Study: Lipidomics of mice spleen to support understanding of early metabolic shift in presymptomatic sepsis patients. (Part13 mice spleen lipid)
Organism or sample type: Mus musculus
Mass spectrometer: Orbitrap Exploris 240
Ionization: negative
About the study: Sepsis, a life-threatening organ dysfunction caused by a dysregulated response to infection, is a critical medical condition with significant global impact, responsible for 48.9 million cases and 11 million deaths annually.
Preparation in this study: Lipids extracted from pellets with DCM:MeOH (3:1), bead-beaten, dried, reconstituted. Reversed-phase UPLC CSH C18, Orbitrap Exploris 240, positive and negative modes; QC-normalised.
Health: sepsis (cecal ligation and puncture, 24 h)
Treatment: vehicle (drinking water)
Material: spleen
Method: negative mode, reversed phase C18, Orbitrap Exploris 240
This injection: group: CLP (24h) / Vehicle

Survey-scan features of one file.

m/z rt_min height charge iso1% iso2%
328.955 0.78 5.4e5 - - -
399.035 0.78 5.2e5 1 27 -
371.041 0.78 3.2e5 - - -
505.048 0.78 2.9e5 - - -
329.030 0.78 2.8e5 - - -
301.006 0.78 2.7e5 - - -
367.918 0.79 6.7e5 - - -
451.969 0.79 3.4e5 - - -
293.087 0.79 3.2e5 - - -
361.929 0.79 3.0e5 - - -
461.019 0.79 2.9e5 - - -
386.931 0.79 2.8e5 - - -
330.952 0.79 1.9e5 - - -
388.927 0.79 1.6e5 - - -
683.056 0.80 1.9e5 - - -
463.910 0.80 1.8e5 - - -
427.990 0.80 1.7e5 - - -
549.090 0.82 1.4e6 1 42 30
568.015 0.82 1.2e6 1 41 68
371.065 0.82 9.9e5 1 28 19
285.065 0.82 5.4e5 - - -
612.023 0.82 3.7e5 1 50 -
565.012 0.82 1.8e5 - - -
399.901 0.83 1.1e6 1 18 81
429.987 0.83 9.8e5 1 26 12
603.991 0.83 7.9e5 1 47 77
451.016 0.83 7.3e5 1 23 18
818.110 0.83 6.4e5 1 69 29
415.086 0.83 6.1e5 - - -
413.923 0.83 4.4e5 1 19 -
469.941 0.83 4.3e5 1 23 47
283.067 0.83 4.2e5 - - -
417.046 0.83 3.8e5 - - -
401.993 0.83 3.5e5 - - -
622.052 0.83 3.1e5 - - -
459.912 0.83 3.1e5 - - -
461.909 0.83 3.1e5 - - -
417.962 0.83 2.7e5 - - -
407.933 0.83 2.5e5 - - -
367.987 0.83 2.2e5 - - -
434.010 0.83 2.0e5 - - -
444.040 0.83 1.9e5 - - -
445.041 0.83 1.8e5 - - -
432.936 0.83 1.6e5 - - -
487.993 0.84 9.8e5 1 34 22
540.115 0.84 5.0e5 - - -
682.055 0.84 4.2e5 - - -
403.895 0.84 3.6e5 1 20 -
391.963 0.84 3.4e5 - - -
469.021 0.84 2.4e5 - - -
317.100 0.85 1.5e6 1 13 -
459.040 0.85 1.5e6 1 37 26
477.964 0.85 1.5e6 1 35 42
325.996 0.85 6.7e5 - - -
511.162 0.85 6.6e5 1 33 -
336.025 0.85 5.3e5 - - -
327.993 0.85 4.7e5 - - -
414.995 0.85 3.1e5 - - -
346.054 0.85 2.5e5 - - -
494.109 0.85 2.2e5 - - -
309.174 0.86 6.5e5 - - -
311.169 0.87 1.5e6 1 19 6
299.026 0.87 1.1e6 1 21 10
642.034 0.87 7.3e5 1 52 61
623.109 0.87 6.2e5 1 40 -
568.128 0.87 5.4e5 - - -
604.105 0.87 1.9e5 - - -
279.197 0.87 1.8e5 - - -
609.056 0.87 1.6e5 - - -
445.976 0.88 8.4e5 1 31 -
313.079 0.88 8.1e5 1 22 15
451.966 0.88 7.7e5 1 23 -
470.978 0.88 7.4e5 1 34 18
606.056 0.88 7.0e5 1 56 36
497.954 0.88 6.1e5 1 36 53
473.054 0.88 4.5e5 1 35 -
396.001 0.88 3.7e5 - - -
651.122 0.88 3.4e5 1 67 -
678.081 0.88 3.3e5 1 44 -
203.082 0.88 2.9e5 - - -
697.127 0.88 2.8e5 - - -
421.227 0.88 2.7e5 - - -
718.050 0.88 2.3e5 - - -
756.074 0.88 2.2e5 - - -
445.059 0.88 2.1e5 - - -
472.055 0.88 2.0e5 - - -
757.074 0.88 1.8e5 - - -
388.155 0.89 1.3e6 1 28 -
441.937 0.89 1.0e6 1 28 -
460.949 0.89 6.1e5 1 23 46
456.005 0.89 5.7e5 - - -
507.983 0.89 5.4e5 1 35 25
297.047 0.89 5.1e5 - - -
479.029 0.89 3.3e5 - - -
353.200 0.89 3.2e5 - - -
401.052 0.89 3.1e5 - - -
525.988 0.89 2.8e5 1 47 -
403.048 0.89 2.3e5 - - -
433.043 0.89 1.8e5 - - -
397.001 0.89 1.8e5 - - -
489.014 0.90 3.4e5 - - -
497.034 0.90 3.0e5 - - -
666.059 0.91 9.0e5 1 55 44
210.012 0.91 2.3e5 - - -
232.764 0.91 1.7e5 - - -
209.013 0.92 1.3e6 - - -
443.985 0.92 1.2e6 1 34 -
423.927 0.92 1.1e6 1 33 85
431.961 0.92 2.2e5 - - -
397.226 0.92 1.9e5 - - -
427.921 0.92 1.9e5 1 44 -
207.837 0.96 2.8e5 - - -
473.074 0.96 2.3e5 - - -
325.184 0.97 1.2e6 1 23 7
293.179 0.97 6.6e5 1 17 -
224.027 0.97 3.4e5 - - -
205.840 0.97 2.9e5 - - -
225.025 0.97 2.3e5 - - -
537.931 0.98 1.6e5 1 31 37
612.330 1.00 1.5e6 1 33 -
509.936 1.00 3.1e5 - - -
553.981 1.00 2.7e5 1 43 -
552.984 1.00 2.6e5 - - -
501.100 1.00 2.6e5 - - -
499.907 1.00 2.3e5 - - -
499.944 1.00 1.8e5 1 43 -
489.050 1.01 8.2e5 1 39 24
507.975 1.01 5.3e5 1 30 -
359.084 1.01 3.9e5 1 22 -
716.052 1.01 1.7e5 1 62 -
533.058 1.02 5.4e5 1 43 25
562.012 1.02 4.8e5 1 43 29
219.845 1.02 4.7e5 - - -
221.842 1.02 3.3e5 - - -
518.003 1.02 3.1e5 - - -
519.006 1.02 2.2e5 1 50 -
474.998 1.02 2.2e5 - - -
475.052 1.03 2.3e5 - - -
533.998 1.04 1.0e6 1 45 -
343.227 1.04 8.7e5 1 23 -
517.935 1.04 8.2e5 1 32 -
756.072 1.04 4.1e5 1 64 -
718.288 1.04 2.9e5 - - -
295.228 1.04 2.9e5 - - -
538.315 1.04 2.8e5 - - -
656.318 1.04 2.7e5 - - -
425.053 1.06 1.3e6 1 31 41
870.046 1.06 7.2e5 - - -
754.094 1.06 4.4e5 1 48 -
477.050 1.06 3.2e5 - - -
452.071 1.06 2.3e5 - - -
536.947 1.06 2.2e5 - - -
801.138 1.07 5.7e5 1 72 -
827.118 1.07 3.0e5 - - -
203.074 1.07 2.7e5 - - -
201.071 1.07 2.6e5 - - -
573.032 1.07 2.5e5 - - -
552.273 1.08 1.3e6 1 35 -
571.973 1.08 9.9e5 1 42 72
582.002 1.08 9.7e5 1 45 29
845.164 1.08 9.6e5 1 58 52
519.995 1.08 8.9e5 1 34 -
864.090 1.08 8.4e5 1 71 -
203.087 1.08 7.0e5 - - -
553.048 1.08 6.9e5 1 48 -
547.073 1.08 5.2e5 1 40 31
517.969 1.08 4.1e5 - - -
470.020 1.08 3.5e5 - - -
784.993 1.08 3.4e5 - - -
509.968 1.08 3.1e5 - - -
519.078 1.08 3.1e5 1 42 31
614.346 1.08 3.0e5 - - -
826.118 1.08 2.7e5 - - -
516.024 1.08 2.3e5 - - -
546.073 1.08 2.2e5 - - -
632.318 1.08 2.0e5 - - -
614.020 1.08 1.8e5 - - -
589.978 1.08 1.7e5 - - -
515.957 1.09 8.6e5 1 32 -
507.939 1.09 8.3e5 1 34 40
530.023 1.09 7.0e5 1 38 -
814.061 1.09 5.9e5 - - -
544.997 1.09 5.4e5 1 55 22
534.969 1.09 4.4e5 1 41 41
497.910 1.09 3.3e5 - - -
337.205 1.09 2.9e5 - - -
600.007 1.09 2.9e5 1 60 -
571.054 1.09 2.5e5 - - -
471.020 1.09 2.5e5 - - -
499.908 1.09 2.2e5 - - -
630.237 1.09 2.0e5 - - -
565.998 1.09 1.8e5 3 124 -
817.054 1.09 1.8e5 - - -
339.200 1.10 5.6e5 1 30 -
475.071 1.10 3.4e5 1 38 101
419.050 1.10 2.6e5 - - -
549.009 1.10 2.3e5 - - -
476.278 1.12 5.3e5 1 27 -
562.012 1.13 5.5e5 1 30 23
526.294 1.13 2.9e5 1 40 -
